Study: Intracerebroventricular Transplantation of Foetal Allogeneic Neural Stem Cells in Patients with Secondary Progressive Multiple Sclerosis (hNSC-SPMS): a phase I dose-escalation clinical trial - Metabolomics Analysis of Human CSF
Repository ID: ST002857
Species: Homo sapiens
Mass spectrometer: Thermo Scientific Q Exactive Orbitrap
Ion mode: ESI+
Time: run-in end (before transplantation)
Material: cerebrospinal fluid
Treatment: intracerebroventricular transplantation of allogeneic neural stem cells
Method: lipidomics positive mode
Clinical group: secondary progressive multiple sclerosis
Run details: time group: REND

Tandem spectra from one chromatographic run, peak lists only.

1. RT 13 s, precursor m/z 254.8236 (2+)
>15% | 80.949
<15% | 104.993, 138.906

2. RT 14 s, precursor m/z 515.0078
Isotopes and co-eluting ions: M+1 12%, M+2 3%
>15% | 104.993, 128.954, 186.995, 268.998
<15% | 80.948, 82.946, 220.909, 292.959

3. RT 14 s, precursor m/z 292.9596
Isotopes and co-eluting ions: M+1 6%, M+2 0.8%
>15% | 128.954

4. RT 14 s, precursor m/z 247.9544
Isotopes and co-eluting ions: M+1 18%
>15% | 82.946, 104.993, 105.996
<15% | 51.981, 62.982, 71.028, 80.948, 91.983, 115.044, 216.092

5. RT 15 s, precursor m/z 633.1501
>15% | 80.948, 82.946, 104.993, 128.953, 186.995, 244.954, 246.951, 268.998, 292.959, 633.145
<15% | 85.104, 96.923, 135.002, 138.053, 178.899, 198.862, 222.906, 256.821

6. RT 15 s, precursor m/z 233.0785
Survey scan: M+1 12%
>15% | 192.044, 233.079
<15% | 62.983, 65.941, 77.887, 80.948, 82.946, 174.995, 191.040

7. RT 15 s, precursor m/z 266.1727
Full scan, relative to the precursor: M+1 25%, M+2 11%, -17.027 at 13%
>15% | 82.946, 104.993, 266.172
<15% | 102.961, 135.029

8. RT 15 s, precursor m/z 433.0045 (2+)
>15% | 80.949, 82.946, 104.993, 186.995
<15% | 128.954, 138.906, 140.904, 196.865, 198.862, 200.859, 256.820, 268.998

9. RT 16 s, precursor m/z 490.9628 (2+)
>15% | 80.949, 82.946, 104.993, 128.953, 186.995, 198.862, 244.954, 256.821, 268.998
<15% | 138.906, 140.903, 162.951, 196.865, 200.859, 254.823, 258.818

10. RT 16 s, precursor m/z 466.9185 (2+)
>15% | 80.949, 104.993, 128.954, 186.995, 244.954
<15% | 162.951, 220.909, 268.998

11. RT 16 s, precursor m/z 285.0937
>15% | 62.983, 82.946, 104.993, 120.966, 144.985
<15% | 120.987, 128.953, 135.004, 144.928, 164.920, 202.943, 214.822, 225.063, 285.093

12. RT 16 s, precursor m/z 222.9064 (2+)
>15% | 80.949, 82.946, 104.993
<15% | 140.904, 164.920, 225.043

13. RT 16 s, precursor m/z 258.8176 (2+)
>15% | 80.949, 82.946
<15% | 138.906, 140.904, 142.901, 154.969, 200.859

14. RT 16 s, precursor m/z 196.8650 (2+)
>15% | 80.949

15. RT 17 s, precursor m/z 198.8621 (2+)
>15% | 80.949, 82.946

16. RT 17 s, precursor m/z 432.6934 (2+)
>15% | 80.949, 82.946, 104.993, 186.995, 198.862
<15% | 128.954, 138.906, 140.903, 196.865, 200.860, 254.823, 256.821, 258.818, 268.998

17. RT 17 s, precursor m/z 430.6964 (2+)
>15% | 80.949, 82.946, 196.865
<15% | 138.907, 140.903, 198.862, 254.823, 256.821

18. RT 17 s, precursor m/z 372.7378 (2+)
>15% | 80.949, 82.946, 138.906, 198.862
<15% | 91.058, 140.903, 196.865, 256.820

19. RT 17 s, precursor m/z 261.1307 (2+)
>15% | 96.922, 261.131
<15% | 62.983, 80.949, 82.946, 120.966, 140.903

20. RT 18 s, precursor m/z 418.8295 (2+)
>15% | 80.949, 104.993, 220.910
<15% | 62.983, 128.953, 138.906, 162.950, 186.995, 196.866, 244.954

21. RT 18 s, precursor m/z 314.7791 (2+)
>15% | 80.949, 82.946
<15% | 138.906, 140.903, 196.865, 198.862

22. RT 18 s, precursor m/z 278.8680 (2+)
>15% | 80.949
<15% | 104.993, 138.906

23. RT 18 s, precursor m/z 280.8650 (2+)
>15% | 80.949, 82.946, 104.993
<15% | 140.904, 164.921

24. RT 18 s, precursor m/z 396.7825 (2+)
>15% | 80.949, 82.946, 104.993
<15% | 62.983, 78.956, 138.906, 140.904, 162.951, 196.866, 198.862, 208.572, 220.909, 222.906, 256.819, 375.179

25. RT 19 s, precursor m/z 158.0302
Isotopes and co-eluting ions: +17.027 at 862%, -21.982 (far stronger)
>15% | 53.024, 57.944, 98.097, 104.142, 140.107, 158.030

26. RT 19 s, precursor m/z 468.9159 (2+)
>15% | 80.949, 82.946, 104.993, 128.954, 186.995, 244.954, 246.951
<15% | 96.922, 162.951, 164.948, 178.898, 222.907, 236.857, 268.915, 268.998

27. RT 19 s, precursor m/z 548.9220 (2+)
>15% | 80.949, 104.993, 128.954, 186.995, 244.954, 268.998
<15% | 82.946, 162.951, 191.041, 196.865, 220.909, 254.823, 256.820, 258.816, 268.916, 292.959, 325.698

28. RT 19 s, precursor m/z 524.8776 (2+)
>15% | 80.949, 104.993, 128.954, 186.995, 220.910, 244.954
<15% | 68.567, 76.461, 92.161, 120.348, 162.951, 234.048, 267.667, 268.998, 278.867, 296.142, 343.507, 486.197

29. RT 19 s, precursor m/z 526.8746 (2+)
>15% | 80.949, 82.946, 104.993, 128.954, 186.995, 222.906, 244.954, 246.951
<15% | 62.982, 119.175, 157.503, 162.951, 164.308, 220.910, 268.998, 342.566, 472.412, 504.146

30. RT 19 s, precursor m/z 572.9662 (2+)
>15% | 80.949, 104.993, 128.954, 186.995, 244.954, 268.998
<15% | 162.951, 268.915, 292.959

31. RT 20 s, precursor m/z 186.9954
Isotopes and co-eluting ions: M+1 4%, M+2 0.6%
>15% | 104.993

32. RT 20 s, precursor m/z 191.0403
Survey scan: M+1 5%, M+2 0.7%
>15% | 191.040
<15% | 62.983, 167.056, 173.030

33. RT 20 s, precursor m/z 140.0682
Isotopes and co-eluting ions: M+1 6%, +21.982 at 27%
>15% | 74.097, 140.068
<15% | 114.089, 134.997

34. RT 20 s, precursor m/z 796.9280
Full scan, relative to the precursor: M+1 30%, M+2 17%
>15% | 80.948, 104.993, 128.954, 186.995, 244.954, 246.951, 268.998, 292.959
<15% | 82.946, 157.027, 268.915, 270.022, 625.366, 625.487, 669.602

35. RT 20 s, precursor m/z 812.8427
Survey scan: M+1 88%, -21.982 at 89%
>15% | 62.983, 80.948, 104.993, 128.954, 144.927, 227.920, 244.955, 432.407, 457.935, 757.964

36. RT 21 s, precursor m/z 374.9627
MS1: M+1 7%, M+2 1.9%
>15% | 128.954

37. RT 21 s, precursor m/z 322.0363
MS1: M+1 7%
>15% | 158.030
<15% | 51.940, 70.003, 80.949, 82.946, 104.993, 240.033, 283.031, 299.061

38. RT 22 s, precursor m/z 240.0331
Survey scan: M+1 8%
>15% | 158.030, 208.131
<15% | 80.948, 82.945, 188.034

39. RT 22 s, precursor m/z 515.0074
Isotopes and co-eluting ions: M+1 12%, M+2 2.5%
>15% | 104.993, 128.954, 186.995, 268.998
<15% | 292.960

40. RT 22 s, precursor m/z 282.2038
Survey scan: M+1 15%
>15% | 250.178, 282.204
<15% | 112.086, 120.936, 193.093, 200.041

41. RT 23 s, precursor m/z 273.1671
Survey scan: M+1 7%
>15% | 191.040, 273.167
<15% | 96.041, 191.076, 208.057, 231.034

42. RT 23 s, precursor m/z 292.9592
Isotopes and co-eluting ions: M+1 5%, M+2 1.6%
>15% | 128.954

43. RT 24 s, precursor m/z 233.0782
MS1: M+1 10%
>15% | 233.078
<15% | 53.949, 55.917, 58.889, 92.926, 189.902, 199.905, 230.150

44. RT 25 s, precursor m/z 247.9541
>15% | 82.946, 104.993, 105.996, 225.043
<15% | 86.070, 118.883, 227.020

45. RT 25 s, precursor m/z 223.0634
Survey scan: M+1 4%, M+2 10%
>15% | 80.949, 82.946, 104.993, 207.032, 223.064
<15% | 50.920, 73.048, 81.998, 91.058, 191.104, 192.981

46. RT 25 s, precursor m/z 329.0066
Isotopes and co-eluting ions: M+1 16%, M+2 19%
>15% | 104.993, 128.954
<15% | 78.956, 82.946, 98.985, 186.996, 247.004

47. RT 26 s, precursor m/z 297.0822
>15% | 62.982, 69.986, 91.058, 225.042, 281.050, 283.030

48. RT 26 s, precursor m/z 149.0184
>15% | 62.983, 105.034

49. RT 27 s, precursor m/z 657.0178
>15% | 104.993, 128.071, 128.954, 186.995, 247.005, 268.998

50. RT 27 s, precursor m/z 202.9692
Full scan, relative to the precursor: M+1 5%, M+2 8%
>15% | 62.983, 119.019, 120.966, 137.030
<15% | 54.074, 57.059, 80.949, 161.066, 179.076, 180.207

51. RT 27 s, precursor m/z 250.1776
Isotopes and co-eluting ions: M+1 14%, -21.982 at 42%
>15% | 250.178
<15% | 53.140, 61.336, 75.207, 77.536, 80.186, 80.461, 80.781, 127.228, 142.382, 218.672, 227.021, 229.002

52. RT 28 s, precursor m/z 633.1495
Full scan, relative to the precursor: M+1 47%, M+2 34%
>15% | 69.905, 91.022, 104.993, 283.927, 633.149

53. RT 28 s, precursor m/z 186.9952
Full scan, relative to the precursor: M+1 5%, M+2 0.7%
>15% | 104.993

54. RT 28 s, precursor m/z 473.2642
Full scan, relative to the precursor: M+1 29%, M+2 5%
>15% | 59.061

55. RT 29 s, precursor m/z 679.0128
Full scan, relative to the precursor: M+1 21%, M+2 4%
>15% | 104.993, 128.954, 186.995, 268.998
<15% | 51.956, 59.008, 230.225, 292.958, 531.156

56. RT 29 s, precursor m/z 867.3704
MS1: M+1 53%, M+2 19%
>15% | 453.168
<15% | 65.924, 83.945, 128.953, 131.923, 151.164, 209.160, 238.831, 292.958, 403.134, 809.905

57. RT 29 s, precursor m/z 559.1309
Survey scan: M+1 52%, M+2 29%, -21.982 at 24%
>15% | 62.983, 104.993, 144.985, 155.157, 226.987, 392.997, 559.131
<15% | 62.884

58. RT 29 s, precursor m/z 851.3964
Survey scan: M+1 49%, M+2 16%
>15% | 437.193
<15% | 65.182, 67.250, 115.585, 140.529, 146.459, 153.797

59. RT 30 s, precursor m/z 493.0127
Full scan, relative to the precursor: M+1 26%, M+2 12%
>15% | 104.993, 186.995, 247.004
<15% | 82.945, 128.954, 329.005, 341.886

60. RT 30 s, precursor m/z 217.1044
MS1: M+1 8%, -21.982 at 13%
>15% | 217.105
<15% | 64.031, 78.044, 83.923, 86.868, 186.837
